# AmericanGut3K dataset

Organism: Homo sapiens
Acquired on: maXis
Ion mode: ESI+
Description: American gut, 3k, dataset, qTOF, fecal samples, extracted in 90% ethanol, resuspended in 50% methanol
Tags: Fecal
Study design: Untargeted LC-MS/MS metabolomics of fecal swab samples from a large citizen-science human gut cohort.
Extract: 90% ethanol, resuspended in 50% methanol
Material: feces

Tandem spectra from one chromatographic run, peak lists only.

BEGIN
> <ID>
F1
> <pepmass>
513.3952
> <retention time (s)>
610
113.092|0.250
133.026|0.183
145.108|0.383
147.040|0.250
207.017|0.233
245.116|0.167
283.173|0.242
284.174|0.183
336.804|0.217
351.241|0.217
383.125|0.200
408.170|0.275
425.337|0.192
510.411|0.225
510.499|0.192
510.563|0.267
510.856|0.225
513.402|1.000
END

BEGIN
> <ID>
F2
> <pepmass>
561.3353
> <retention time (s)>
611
95.046|0.076
165.093|0.047
182.918|0.047
205.106|0.051
260.239|0.053
283.264|0.055
324.315|0.053
332.037|0.053
396.011|0.051
415.225|0.051
457.266|0.049
470.293|0.051
513.948|0.053
515.314|0.161
516.320|0.061
559.382|0.937
559.512|0.184
561.332|1.000
END

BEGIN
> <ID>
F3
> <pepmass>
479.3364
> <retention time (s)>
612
98.984|0.824
111.114|0.544
217.107|0.667
225.100|0.333
227.200|0.474
256.304|0.316
267.171|0.509
288.195|0.421
311.139|1.000
312.043|0.421
359.224|0.632
387.234|0.439
423.242|0.368
436.363|0.351
477.303|0.333
477.366|0.649
END

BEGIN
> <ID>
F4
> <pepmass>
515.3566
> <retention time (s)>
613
164.102|0.050
167.073|0.064
240.196|0.064
319.796|0.076
426.327|0.050
426.799|0.080
446.979|0.062
451.301|0.057
467.280|0.087
469.312|0.053
496.959|0.076
498.317|0.067
512.465|0.069
513.329|0.092
513.389|0.181
513.449|0.067
513.532|0.055
515.353|1.000
END

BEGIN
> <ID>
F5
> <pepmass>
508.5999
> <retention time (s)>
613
95.016|0.390
115.080|0.847
125.058|0.373
170.090|0.491
177.106|0.373
179.107|0.373
181.987|0.491
209.120|0.559
221.034|0.576
224.109|0.576
256.259|0.457
283.184|1.000
311.297|0.424
360.839|0.610
412.248|0.627
441.140|0.509
474.463|0.424
506.544|0.983
END

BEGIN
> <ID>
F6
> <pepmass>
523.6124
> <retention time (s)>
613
208.915|0.297
213.898|0.319
301.004|0.286
312.296|0.308
313.134|0.330
381.194|0.264
479.329|1.000
480.334|0.242
485.018|0.297
501.830|0.308
507.400|0.253
509.397|0.253
520.198|0.220
520.445|0.264
520.549|0.341
521.307|0.220
521.342|0.231
521.961|0.231
END

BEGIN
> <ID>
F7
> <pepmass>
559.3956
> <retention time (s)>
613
87.045|0.142
99.077|0.096
124.085|0.106
175.128|0.099
203.130|0.086
261.165|0.155
285.016|0.083
305.757|0.182
401.219|0.086
508.293|0.089
515.318|0.102
540.413|0.089
541.518|0.125
556.371|0.168
556.895|0.086
557.255|0.089
557.440|0.119
559.389|1.000
END

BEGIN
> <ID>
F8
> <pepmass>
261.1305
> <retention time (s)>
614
122.058|0.050
261.131|1.000
END

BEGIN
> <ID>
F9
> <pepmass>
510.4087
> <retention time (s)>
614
120.076|0.092
133.086|0.095
159.117|0.080
216.919|0.065
291.247|0.062
296.071|0.068
310.311|0.083
311.125|0.127
311.295|0.062
383.118|0.077
426.770|0.068
451.384|0.112
498.205|0.074
507.335|0.098
507.377|0.101
508.356|0.136
508.487|0.068
508.582|1.000
END

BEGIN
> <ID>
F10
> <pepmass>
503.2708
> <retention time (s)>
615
139.117|0.311
175.131|0.214
319.139|0.252
380.985|0.486
412.389|0.252
417.391|0.185
418.992|0.194
437.193|0.214
438.196|0.165
457.280|0.544
458.258|0.252
501.337|0.913
501.368|1.000
501.503|0.155
END

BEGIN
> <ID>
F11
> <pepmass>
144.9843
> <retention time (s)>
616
116.975|0.051
121.943|0.024
121.967|1.000
131.960|0.163
133.959|0.027
144.983|0.224
END

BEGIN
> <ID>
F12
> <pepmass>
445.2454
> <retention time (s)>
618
188.105|0.182
190.049|0.176
207.020|0.152
307.167|0.212
341.143|0.115
342.197|0.133
395.247|0.097
397.247|0.109
399.224|0.224
400.188|0.139
400.237|0.442
441.498|0.121
443.293|0.625
443.329|1.000
END

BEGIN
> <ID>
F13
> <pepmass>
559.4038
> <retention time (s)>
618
87.042|0.534
145.090|0.455
185.188|0.273
253.115|0.273
263.237|0.284
279.204|0.523
284.277|0.364
457.294|0.330
468.913|0.386
482.368|0.352
515.318|1.000
517.349|0.409
519.010|0.523
556.372|0.671
556.432|0.398
556.893|0.364
557.380|0.489
557.515|0.671
END

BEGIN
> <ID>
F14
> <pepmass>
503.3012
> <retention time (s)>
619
98.984|0.781
146.098|0.437
218.076|0.375
292.920|0.391
353.233|0.297
377.285|0.344
435.247|0.485
443.290|0.359
455.181|0.313
457.263|0.547
478.314|0.266
500.352|0.313
501.326|1.000
END

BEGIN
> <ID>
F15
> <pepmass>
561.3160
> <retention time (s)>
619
87.044|0.063
97.106|0.069
131.087|0.065
139.146|0.055
250.917|0.061
282.269|0.051
310.293|0.048
353.230|0.055
515.320|0.141
519.232|0.046
524.539|0.083
543.501|0.046
546.554|0.048
559.146|0.057
559.381|1.000
559.479|0.048
559.521|0.232
561.319|0.931
END

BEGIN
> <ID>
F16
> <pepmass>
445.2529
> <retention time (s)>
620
90.980|0.145
107.964|0.273
139.068|0.239
180.074|0.162
233.961|0.205
238.737|0.154
299.142|0.239
303.110|0.316
371.242|0.308
399.209|0.231
399.243|0.376
402.812|0.162
427.267|0.239
442.343|0.179
443.231|0.197
443.297|0.632
443.336|1.000
END

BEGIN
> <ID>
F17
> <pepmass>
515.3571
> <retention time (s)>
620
101.054|0.088
149.134|0.086
156.177|0.071
157.120|0.055
188.880|0.045
243.123|0.065
256.236|0.086
283.162|0.048
311.003|0.048
318.298|0.048
329.203|0.063
382.996|0.091
411.268|0.048
469.311|0.055
470.345|0.050
512.994|0.108
513.405|0.101
515.351|1.000
END

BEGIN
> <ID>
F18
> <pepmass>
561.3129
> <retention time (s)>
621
95.087|0.128
109.106|0.120
201.035|0.093
226.115|0.097
282.288|0.155
310.306|0.133
343.208|0.102
431.518|0.106
457.277|0.106
523.278|0.080
536.355|0.106
542.565|0.102
558.351|0.075
558.451|0.177
559.255|0.177
559.378|1.000
559.526|0.598
END

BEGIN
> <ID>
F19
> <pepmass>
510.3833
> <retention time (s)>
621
88.044|0.071
101.095|0.098
157.125|0.064
205.106|0.088
242.278|0.071
283.177|0.091
331.310|0.074
332.286|0.064
354.265|0.061
421.125|0.074
426.783|0.059
468.976|0.071
491.428|0.079
500.375|0.066
501.187|0.071
507.312|0.064
508.493|0.155
508.582|1.000
END

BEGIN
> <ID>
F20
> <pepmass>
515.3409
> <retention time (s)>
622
163.143|0.635
251.035|0.385
259.255|0.327
265.084|0.885
267.117|0.481
274.801|0.365
297.115|0.673
312.164|0.365
428.178|0.423
470.212|0.365
481.169|0.365
498.295|0.442
512.370|0.385
513.193|0.481
513.335|0.750
513.488|0.500
513.523|1.000
END

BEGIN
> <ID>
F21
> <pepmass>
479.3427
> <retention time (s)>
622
90.975|0.287
98.983|1.000
109.066|0.345
116.995|0.551
124.933|0.402
133.085|0.299
213.138|0.333
227.016|0.253
311.292|0.368
391.163|0.471
419.849|0.264
419.971|0.299
435.355|0.333
437.002|0.230
456.835|0.299
459.362|0.391
475.366|0.264
477.163|0.207
END

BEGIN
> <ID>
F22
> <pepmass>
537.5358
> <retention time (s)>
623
107.964|0.060
176.150|0.085
221.132|0.057
222.143|0.060
226.886|0.070
281.291|0.209
282.282|1.000
283.276|0.117
299.304|0.299
300.263|0.060
300.317|0.120
326.811|0.060
339.185|0.062
443.330|0.062
479.309|0.120
480.343|0.067
535.327|0.115
537.539|0.619
END

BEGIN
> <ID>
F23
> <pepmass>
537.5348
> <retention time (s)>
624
87.047|0.030
131.088|0.032
135.114|0.037
177.164|0.025
254.250|0.044
270.310|0.026
271.276|0.032
281.259|0.025
281.298|0.262
282.281|1.000
283.284|0.328
284.279|0.024
299.308|0.290
300.309|0.052
419.167|0.035
477.014|0.024
493.144|0.047
537.539|0.520
END

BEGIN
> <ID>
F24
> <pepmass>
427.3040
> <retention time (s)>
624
90.978|0.087
110.919|0.116
167.070|0.068
188.995|0.084
193.050|0.077
350.302|0.084
351.174|0.097
354.880|0.071
409.317|0.071
423.069|0.071
425.487|0.165
427.305|1.000
END

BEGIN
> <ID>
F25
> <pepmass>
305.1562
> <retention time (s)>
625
163.093|0.058
303.135|0.149
303.169|0.053
305.157|1.000
END

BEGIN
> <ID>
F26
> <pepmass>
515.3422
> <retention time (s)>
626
123.077|0.341
210.117|0.378
266.247|0.415
271.120|0.232
274.270|0.293
343.319|0.232
369.224|0.232
380.996|0.439
384.794|0.256
411.293|0.476
446.291|0.329
469.319|0.244
471.344|0.281
479.275|0.329
512.402|0.415
513.240|0.268
513.335|0.329
513.383|1.000
END

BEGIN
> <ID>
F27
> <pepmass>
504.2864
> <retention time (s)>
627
168.082|0.118
169.120|0.133
399.242|0.277
457.265|0.231
460.098|0.133
504.283|1.000
END

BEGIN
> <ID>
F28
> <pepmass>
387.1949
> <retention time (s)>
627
117.093|0.097
138.054|0.086
174.127|0.089
177.112|0.066
223.093|0.063
339.350|0.083
341.198|0.140
342.192|0.086
385.249|0.421
385.299|0.218
387.201|1.000
END

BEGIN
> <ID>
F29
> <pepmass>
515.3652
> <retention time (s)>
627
87.044|0.491
89.061|0.509
143.168|0.403
171.100|0.737
201.161|0.403
271.253|0.509
283.257|0.491
309.161|0.298
317.124|0.438
357.169|0.456
512.290|0.509
512.385|1.000
513.349|0.596
513.390|0.368
513.513|0.526
END

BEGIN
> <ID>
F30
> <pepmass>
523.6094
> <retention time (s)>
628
184.045|0.022
266.286|0.020
270.316|0.029
320.329|0.028
354.073|0.024
373.988|0.030
435.358|0.020
456.030|0.024
473.416|0.022
476.520|0.025
479.322|0.065
480.291|0.024
495.563|0.020
520.450|0.022
520.483|0.025
521.288|0.035
521.363|0.019
523.602|1.000
END

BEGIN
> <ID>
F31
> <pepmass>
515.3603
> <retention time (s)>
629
158.017|0.050
197.110|0.063
213.116|0.097
302.980|0.042
348.067|0.069
433.002|0.048
469.313|0.055
491.853|0.055
512.403|0.057
512.465|0.048
513.336|0.048
515.353|1.000
END

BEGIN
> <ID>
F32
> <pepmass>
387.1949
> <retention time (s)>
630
261.105|0.053
265.174|0.034
321.143|0.049
341.193|0.099
342.199|0.058
348.902|0.052
370.185|0.027
370.427|0.037
384.705|0.059
385.172|0.034
385.256|0.332
385.290|0.145
387.197|1.000
END

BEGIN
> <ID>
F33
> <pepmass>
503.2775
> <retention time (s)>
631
125.099|0.427
189.164|0.387
199.996|0.293
303.118|0.227
357.258|0.293
403.153|0.227
412.272|0.587
441.723|0.547
449.109|0.253
457.281|1.000
458.278|0.680
488.506|0.227
489.426|0.293
500.400|0.400
501.136|0.307
501.315|0.773
501.359|0.720
501.492|0.360
END

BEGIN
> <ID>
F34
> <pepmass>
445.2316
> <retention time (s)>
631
141.043|0.206
141.160|0.176
204.131|0.162
208.169|0.169
228.167|0.125
301.009|0.176
307.115|0.154
341.186|0.228
379.005|0.118
399.236|0.301
400.241|0.206
401.238|0.125
443.023|0.125
443.137|0.169
443.292|1.000
443.331|0.735
END
